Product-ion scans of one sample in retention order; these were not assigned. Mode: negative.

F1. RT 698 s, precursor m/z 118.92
118.92,100;100.93,53
101.92,42

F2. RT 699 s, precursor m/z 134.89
134.89,100;100.93,25

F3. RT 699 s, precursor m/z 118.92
118.92,100;100.93,41
101.92,16;101.93,6

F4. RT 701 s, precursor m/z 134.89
134.89,100

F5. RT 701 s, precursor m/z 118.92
118.92,100;100.93,35
101.92,19;102.93,10

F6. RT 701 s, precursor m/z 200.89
100.97,100;200.89,100

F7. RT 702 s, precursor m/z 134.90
134.90,100;100.92,8

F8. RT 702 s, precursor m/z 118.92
118.92,100;100.93,54
101.93,7

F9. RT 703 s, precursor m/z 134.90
134.89,100

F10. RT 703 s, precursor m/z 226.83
126.91,100;226.83,67

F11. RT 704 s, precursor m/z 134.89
134.90,100;102.93,12

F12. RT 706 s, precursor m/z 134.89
134.90,100

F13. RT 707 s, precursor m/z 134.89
134.89,100

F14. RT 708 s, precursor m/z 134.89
134.89,100;100.93,9

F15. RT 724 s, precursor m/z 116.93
116.93,100;100.93,37

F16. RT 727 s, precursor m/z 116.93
116.93,100;100.93,24

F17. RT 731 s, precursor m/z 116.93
116.93,100;100.93,64
115.39,10

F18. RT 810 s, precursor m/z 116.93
116.93,100;100.93,35

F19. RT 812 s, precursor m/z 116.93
116.93,100;100.93,15

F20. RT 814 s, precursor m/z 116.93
116.93,100;100.93,53

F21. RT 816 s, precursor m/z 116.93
116.93,100;100.93,74

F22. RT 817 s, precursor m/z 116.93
116.93,100;100.93,34

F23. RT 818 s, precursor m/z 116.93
116.93,100;100.92,25

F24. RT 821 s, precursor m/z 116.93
116.93,100;100.93,34

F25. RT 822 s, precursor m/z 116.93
116.93,100;100.93,22

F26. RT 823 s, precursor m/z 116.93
116.93,100;100.93,34

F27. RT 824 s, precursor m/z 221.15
138.91,100;221.16,84

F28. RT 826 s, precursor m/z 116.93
116.93,100;100.93,41

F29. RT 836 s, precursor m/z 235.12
235.12,100

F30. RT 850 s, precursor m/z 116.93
116.93,100;100.93,18

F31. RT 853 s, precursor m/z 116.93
116.93,100;100.93,55

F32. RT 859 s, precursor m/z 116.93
116.93,100;100.93,41

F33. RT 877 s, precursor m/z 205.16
205.16,100

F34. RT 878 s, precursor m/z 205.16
205.16,100;189.13,6

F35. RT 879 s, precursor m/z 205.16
205.16,100

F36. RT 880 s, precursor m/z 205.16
205.16,100

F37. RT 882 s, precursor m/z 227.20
227.20,100

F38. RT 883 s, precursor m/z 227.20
227.20,100

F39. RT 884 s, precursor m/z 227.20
227.20,100

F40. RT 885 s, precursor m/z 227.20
227.20,100;126.90,69
226.83,35

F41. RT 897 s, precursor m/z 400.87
400.87,100;294.91,57

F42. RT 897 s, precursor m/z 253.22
253.22,100

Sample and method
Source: Asparagopsis taxiformis
Instrument: Bruker timsTOF
Time: Fall
Sampling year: 2022
Material: gametophyte thalli
This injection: chromatography: Reversed phase; Phenomenex Kinetex C18 (50 x 2.1mm,1.7um); site: Shikmona
Project: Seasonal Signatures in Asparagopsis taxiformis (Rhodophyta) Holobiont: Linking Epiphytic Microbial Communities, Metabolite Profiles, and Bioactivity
